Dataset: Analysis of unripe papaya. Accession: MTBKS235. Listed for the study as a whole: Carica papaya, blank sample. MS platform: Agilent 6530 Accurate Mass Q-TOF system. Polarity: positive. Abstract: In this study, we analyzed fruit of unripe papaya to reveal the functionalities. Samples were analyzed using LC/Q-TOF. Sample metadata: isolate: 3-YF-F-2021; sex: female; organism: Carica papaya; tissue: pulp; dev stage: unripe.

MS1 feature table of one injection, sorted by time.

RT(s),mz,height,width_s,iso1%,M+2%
1863,528.407,1.3e3,10,-,-
1864,465.279,2.1e3,6,-,-
1865,460.324,3.6e3,5,30,-
1865,481.255,1.4e3,6,-,-
1866,396.329,1.7e3,21,-,-
1866,172.098,1.7e3,10,-,-
1867,440.354,1.5e3,19,-,-
1867,308.275,1.5e3,2,-,-
1867,228.194,2.2e3,8,-,-
1867,127.022,1.7e3,2,-,-
1867,171.148,2.3e3,46,-,-
1868,59.052,1.3e3,2,-,-
1868,285.332,2.3e3,7,-,-
1869,333.332,3.6e3,6,-,-
1869,130.049,1.4e3,10,-,-
1870,428.370,1.5e3,11,-,-
1870,466.334,3.8e3,5,33,-
1870,155.070,2.0e3,4,-,-
1870,494.349,1.3e3,6,-,-
1870,261.110,2.1e3,2,-,-
1871,457.274,2.6e3,5,-,-
1871,493.346,3.9e3,5,-,-
1871,473.251,2.0e3,4,-,-
1871,473.246,1.7e3,3,-,-
1872,157.083,1.3e3,5,-,-
1872,261.108,2.7e3,16,-,-
1872,257.188,1.4e3,2,-,-
1872,436.297,1.4e3,6,-,-
1872,317.195,2.4e3,5,22,-
1874,235.167,2.6e3,6,-,-
1875,326.268,1.5e3,3,-,-
1875,247.225,1.9e3,9,-,-
1876,330.262,1.3e3,4,-,-
1876,249.185,1.7e3,6,-,-
1876,249.188,1.7e3,2,-,-
1877,419.313,2.2e3,41,-,-
1877,638.438,1.5e3,3,-,-
1877,278.216,1.3e3,3,-,-
1877,297.236,1.3e3,6,-,-
1877,317.207,1.8e3,2,-,-
1878,270.169,1.4e3,2,-,-
1878,172.100,1.6e3,2,-,-
1879,311.163,3.7e3,5,-,-
1881,59.056,1.6e3,12,-,-
1883,118.086,1.3e3,32,-,-
1883,352.304,1.5e3,6,-,-
1883,391.281,1.4e3,9,-,-
1884,130.157,1.6e3,7,-,-
1885,228.195,2.0e3,22,-,-
1885,270.167,1.4e3,4,-,-
1885,667.434,3.1e3,6,28,-
1885,460.326,1.9e3,13,-,-
1886,391.285,1.4e3,7,-,-
1888,453.326,2.2e3,11,-,-
1888,366.320,1.3e3,14,-,-
1888,391.281,1.3e3,2,41,-
1888,172.097,2.0e3,18,-,-
1889,720.441,1.3e3,6,-,-
1890,339.232,1.3e3,4,-,-
1891,332.329,1.3e3,7,-,-
1891,922.010,1.6e3,14,-,-
1891,151.035,1.9e3,16,-,-
1892,296.229,4.1e3,4,-,-
1892,317.210,2.4e3,3,22,-
1892,397.381,1.5e3,10,-,-
1892,359.047,1.5e3,13,-,-
1892,297.240,1.4e3,1,-,-
1893,277.216,4.0e3,6,30,-
1893,326.267,2.5e3,6,26,-
1893,328.358,1.3e3,3,-,-
1893,279.159,1.3e3,10,-,-
1893,328.354,1.3e3,3,-,-
1894,313.239,1.3e3,3,-,-
1894,399.252,2.8e3,6,30,-
1895,284.330,1.9e3,5,-,-
1895,296.228,1.7e3,2,-,-
1897,397.380,1.8e3,9,-,-
1897,313.238,1.3e3,2,-,-
1897,524.372,1.7e3,6,-,-
1898,279.160,1.8e3,5,-,-
1898,228.196,2.3e3,4,-,-
1898,240.131,1.6e3,4,-,-
1898,130.051,1.4e3,29,-,-
1899,572.447,1.6e3,4,53,-
1899,261.241,2.1e3,8,-,-
1899,261.110,2.6e3,14,-,-
1899,440.408,1.8e3,2,-,-
1900,391.283,1.4e3,8,-,-
1900,344.281,1.4e3,8,-,-
1900,172.100,1.5e3,7,-,-
1900,270.170,1.4e3,19,-,-
1900,782.569,2.8e3,13,-,-
1902,228.198,2.0e3,3,-,-
1903,452.319,4.2e3,34,-,-
1903,453.322,1.4e3,20,-,-
1904,298.177,2.5e3,3,-,-
1904,298.269,1.7e3,8,-,-
1904,369.381,2.9e3,7,36,-
1905,397.377,2.0e3,6,-,-
1905,228.194,2.4e3,8,-,-
1905,331.264,1.6e3,20,-,-
1908,313.236,2.1e3,18,-,-
1908,149.023,1.3e3,12,-,-
1909,293.175,2.2e3,5,-,-
1909,151.037,1.3e3,3,-,-
1909,172.097,1.8e3,9,-,-
1910,427.313,1.3e3,5,-,-
1910,397.381,1.5e3,3,37,-
1911,344.277,2.1e3,19,-,-
1911,465.283,1.3e3,1,-,-
1911,172.099,1.7e3,3,-,-
1912,270.169,1.4e3,9,-,-
1912,130.050,1.5e3,10,-,-
1913,359.044,1.3e3,19,-,-
1914,335.217,1.3e3,12,-,-
1914,460.325,3.3e3,6,-,-
1914,405.296,1.4e3,4,-,-
1914,465.279,2.7e3,6,42,-
1915,298.270,1.5e3,4,-,-
1915,397.378,1.4e3,9,-,-
1915,130.048,1.6e3,1,-,-
1916,172.096,2.0e3,8,-,-
1917,207.166,1.4e3,5,-,-
1918,344.156,2.0e3,8,-,-
1918,207.170,1.7e3,7,-,-
1919,427.318,1.3e3,2,35,-
1919,327.378,1.7e3,4,-,-
1919,130.157,1.6e3,14,-,-
1920,129.055,1.4e3,6,-,-
1920,228.195,2.5e3,11,-,-
1920,149.022,1.4e3,4,-,-
1921,290.231,1.4e3,5,-,-
1922,185.116,1.7e3,6,-,-
1922,130.050,1.4e3,10,-,-
1922,270.169,1.4e3,4,-,-
1922,353.210,2.1e3,5,-,-
1923,686.436,1.4e3,6,-,-
1923,416.278,1.3e3,6,-,-
1924,240.133,1.3e3,3,-,-
1925,228.195,2.4e3,6,-,-
1925,355.077,1.7e3,1,-,-
1926,207.031,1.4e3,2,-,-
1926,299.079,2.0e3,3,-,-
1927,420.151,3.6e3,6,-,-
1927,149.040,2.8e3,3,-,-
1927,427.065,1.8e3,5,36,-
1927,355.074,2.0e3,4,-,-
1927,361.185,1.4e3,5,-,-
1928,167.055,3.0e3,5,-,-
1928,391.108,2.8e3,6,34,-
1928,281.050,1.8e3,4,-,-
1928,411.091,1.4e3,4,-,-
1928,365.134,3.4e3,7,-,-
1928,299.078,1.7e3,3,29,-
1929,164.078,2.9e3,8,-,-
1929,59.057,1.7e3,35,-,-
1929,401.205,1.6e3,5,-,-
1929,207.030,1.4e3,4,-,-
1929,381.108,1.3e3,7,-,-
1931,228.194,2.1e3,6,-,-
1932,149.031,1.4e3,2,-,-
1933,270.168,1.5e3,8,-,-
1933,359.043,1.3e3,7,-,-
1933,130.048,1.5e3,3,-,-
1933,193.144,1.3e3,11,-,-
1934,529.384,1.3e3,5,-,-
1934,714.547,1.3e3,8,50,-
1935,130.052,1.4e3,2,-,-
1935,240.132,1.3e3,9,-,-
1937,297.240,1.9e3,12,-,-
1939,172.098,2.1e3,23,-,-
1940,392.266,2.1e3,6,-,-
1940,304.293,1.3e3,2,-,-
1940,361.219,4.2e3,5,-,-
1940,199.167,1.3e3,8,-,-
1940,228.195,2.5e3,3,-,-
1941,378.246,2.1e3,5,-,-
1941,172.096,1.9e3,3,-,-
1941,383.204,1.8e3,6,26,-
1941,468.386,1.4e3,23,-,-
1941,507.364,2.0e3,4,-,-
1941,130.050,1.5e3,8,-,-
1941,362.221,1.3e3,1,-,-
1942,228.195,2.4e3,2,-,-
1942,522.246,4.1e3,5,-,-
1942,636.418,2.0e3,9,-,-
1943,523.249,1.5e3,5,-,-
1946,118.086,1.3e3,15,-,-
1946,261.109,3.5e3,126,17,-
1947,420.314,1.9e3,15,-,-
1947,485.358,1.8e3,3,68,-
1948,172.096,2.0e3,5,-,-
1948,230.245,1.7e3,4,-,-
1951,230.243,1.8e3,7,-,-
1952,281.161,1.3e3,3,-,-
1952,310.201,1.9e3,4,-,-
1953,57.071,2.5e3,5,-,-
1953,420.319,1.4e3,1,-,-
1953,424.358,1.4e3,28,-,-
1953,223.096,1.6e3,5,-,-
1954,278.247,3.6e3,6,-,-
1954,226.097,3.6e3,5,26,-
1955,572.393,1.5e3,4,-,-
1956,298.242,1.4e3,5,-,-
1956,463.340,2.2e3,8,28,-
1957,328.282,1.7e3,4,-,-
1957,207.164,1.3e3,5,-,-
1958,172.097,1.7e3,13,-,-
1959,310.200,4.2e3,9,-,-
1960,302.145,1.3e3,2,-,-
1960,121.030,2.6e3,6,-,-
1960,280.293,1.7e3,6,-,-
1961,59.059,2.3e3,14,-,-
1961,324.216,1.4e3,8,-,-
1962,679.317,1.4e3,5,63,-
1962,230.245,1.5e3,11,-,-
1963,441.828,1.4e3,7,-,-
1964,441.327,2.9e3,8,-,-
1964,117.091,1.4e3,45,-,-
1966,405.297,1.3e3,19,-,-
1967,321.165,2.6e3,5,-,-
1968,427.310,1.3e3,3,-,-
1969,441.320,1.5e3,7,-,-
1970,405.297,1.4e3,2,-,-
1971,278.247,2.6e3,7,-,-
1971,419.815,1.3e3,7,-,-
1972,172.100,1.8e3,3,-,-
1972,360.360,3.5e3,6,36,-
1973,391.282,2.2e3,41,-,-
1973,556.449,1.3e3,12,39,-
1973,452.320,2.6e3,17,-,-
1973,270.169,1.6e3,6,-,-
1975,230.246,1.3e3,17,-,-
1977,776.567,2.0e3,6,44,-
1977,286.270,1.3e3,3,-,-
1977,228.195,2.7e3,24,-,-
1979,270.168,1.4e3,5,-,-
1980,193.143,1.3e3,10,-,-
1981,324.287,3.3e3,6,-,-
1982,432.309,1.9e3,6,-,-
1982,459.321,1.4e3,6,-,-
1982,337.216,3.2e3,5,-,-
1982,722.338,2.2e3,5,81,-
1982,130.050,1.7e3,38,-,-
1983,808.567,1.9e3,12,-,-
1983,427.352,1.4e3,3,-,-
1984,130.158,1.6e3,31,-,-
1985,732.543,2.2e3,8,-,-
1985,172.097,2.1e3,11,-,-
1985,228.198,2.4e3,7,-,-
1985,368.424,2.0e3,17,-,-
1985,427.357,1.3e3,2,-,-
1986,230.245,1.4e3,2,-,-
1986,205.139,1.3e3,5,-,-
1988,121.051,2.9e3,3,-,-
1988,492.328,2.2e3,7,-,-
1988,475.297,2.3e3,7,-,-
1988,158.082,1.3e3,24,-,-
1988,415.042,2.2e3,3,-,-
1988,228.227,1.5e3,2,-,-
1989,506.340,2.3e3,7,-,-
1989,533.348,1.5e3,6,48,-
1989,417.040,1.5e3,3,-,-
1990,359.044,1.4e3,41,-,-
1990,663.446,2.4e3,6,37,-
1990,366.302,2.0e3,3,-,-
1990,230.248,1.3e3,8,-,-
1991,228.197,2.4e3,3,-,-
1991,689.522,1.6e3,8,-,-
1991,340.394,2.2e3,12,-,-
1991,117.093,1.4e3,11,-,-
1992,688.520,3.4e3,7,-,-
1992,366.305,1.9e3,2,-,-
1992,427.356,1.6e3,4,-,-
1992,240.132,1.6e3,6,-,-
1992,172.097,2.4e3,14,-,-
1993,391.287,2.7e3,7,28,-
1994,405.303,1.4e3,7,-,-
1995,452.324,2.0e3,13,-,-
1995,420.317,2.8e3,32,-,-
1996,114.091,2.0e3,76,-,-
1996,507.487,2.9e3,5,35,-
1996,256.252,2.1e3,5,-,-
1997,508.485,1.3e3,2,-,-
1997,368.423,1.8e3,6,-,-
1997,427.357,2.0e3,11,-,-
1998,392.182,2.1e3,4,-,-
1998,172.132,2.8e3,7,-,-
1998,59.054,1.5e3,2,-,-
1998,765.867,1.5e3,2,-,-
1998,199.167,1.3e3,5,-,-
1999,228.198,2.6e3,7,-,-
1999,368.427,1.9e3,1,-,-
1999,359.045,1.4e3,6,37,-
2000,765.357,2.2e3,5,38,-
2000,313.362,1.6e3,3,-,-
2000,114.094,1.6e3,1,-,-
2001,765.857,1.9e3,5,49,-
2002,676.451,3.5e3,7,42,-
2002,59.059,1.3e3,2,-,-
2003,172.096,2.1e3,5,-,-
2003,340.391,2.0e3,14,-,-
2003,444.399,1.6e3,6,-,-
2004,130.051,1.5e3,5,-,-
2004,207.160,1.3e3,10,-,-
2004,468.425,1.8e3,1,-,-
2004,270.171,1.4e3,3,-,-
2005,228.197,2.4e3,2,-,-
2006,468.431,2.4e3,3,40,-
2006,205.138,1.3e3,21,-,-
2007,205.085,2.7e3,7,-,-
2007,450.353,1.4e3,16,-,-
2007,275.253,1.3e3,1,-,-
2008,427.363,1.8e3,2,-,-
2008,784.572,1.4e3,55,-,-
2009,275.256,1.3e3,8,-,-
2010,275.254,1.5e3,3,-,-
2010,240.132,1.4e3,6,-,-
2011,158.082,1.4e3,9,-,-
2011,59.057,1.5e3,10,-,-
2012,243.248,1.5e3,5,-,-
2012,122.095,1.3e3,13,-,-
2012,424.360,1.4e3,10,-,-
2013,270.167,1.5e3,2,-,-
2013,118.086,1.4e3,51,-,-
2013,172.102,1.7e3,2,-,-
2014,172.096,2.0e3,2,-,-
2014,386.148,1.4e3,3,-,-
2014,230.246,1.5e3,32,-,-
2015,400.166,1.5e3,4,-,-
2015,427.350,1.5e3,1,-,-
2015,255.250,2.7e3,6,-,-
2016,450.356,1.3e3,3,-,-
2016,275.256,1.7e3,6,-,-
2016,808.876,1.3e3,7,-,-
2016,386.149,1.3e3,2,-,-
2016,784.571,1.6e3,27,25,-
2017,394.316,1.4e3,6,-,-
2018,270.170,1.3e3,11,-,-
2018,808.375,1.5e3,5,-,-
2018,205.085,2.6e3,37,-,-
2018,380.334,2.0e3,10,-,-
2018,226.178,1.3e3,7,-,-
2019,464.357,1.8e3,7,-,-
2019,193.143,1.3e3,12,-,-
2020,452.321,2.1e3,29,-,-
2021,280.162,1.7e3,8,-,-
2021,319.281,1.3e3,10,-,-
2021,336.310,3.3e3,10,34,-
2022,240.131,1.3e3,2,-,-
2022,427.368,1.3e3,2,-,-
2022,391.283,3.3e3,41,-,-
2023,103.955,1.4e3,47,-,-
2024,338.220,1.4e3,5,-,-
2024,405.300,1.6e3,25,-,-
2025,337.215,3.9e3,5,-,-
2026,418.295,1.4e3,6,-,-
2026,163.037,1.5e3,4,-,-
2027,293.174,3.6e3,6,20,-
2027,107.070,2.8e3,11,-,-
2027,275.256,2.2e3,7,26,-
2028,172.097,2.3e3,14,-,-
2029,59.060,1.7e3,4,-,-
2029,369.123,1.8e3,14,37,-
2029,199.167,1.4e3,18,-,-
2031,172.096,2.0e3,3,-,-
2031,270.168,1.3e3,6,-,-
2032,450.355,1.3e3,7,-,-
2032,568.452,1.7e3,5,-,-
2032,244.190,1.3e3,18,-,-
2033,228.195,3.1e3,31,-,-
2033,280.161,1.4e3,11,-,-
2033,359.043,1.3e3,21,-,-
2034,287.221,2.3e3,8,-,-
2036,228.197,2.7e3,3,-,-
2036,330.162,3.0e3,6,-,-
2036,273.096,2.1e3,5,-,-
2036,157.012,1.6e3,5,-,-
2036,425.363,3.6e3,7,-,-
2037,129.018,2.5e3,5,-,-
2037,427.309,1.4e3,7,-,-
2037,449.317,1.4e3,5,-,-
2037,448.292,3.1e3,6,-,-
2037,139.002,2.2e3,5,-,-
2037,259.153,2.0e3,4,-,-
2037,462.294,1.5e3,3,-,-
2038,185.083,2.6e3,5,-,-
2039,676.451,2.0e3,8,45,-
2040,452.323,2.1e3,22,34,-
2040,813.488,1.7e3,28,-,-
2041,228.194,2.6e3,7,-,-
2041,806.561,1.6e3,13,65,-
2042,171.146,3.9e3,17,-,-
2042,320.282,2.9e3,3,-,-
2042,797.514,2.2e3,30,-,-
2042,364.316,1.7e3,4,-,-
2042,264.197,1.4e3,2,-,-
2042,575.500,3.5e3,58,-,-
2043,264.195,1.9e3,5,-,-
2043,130.053,1.5e3,2,-,-
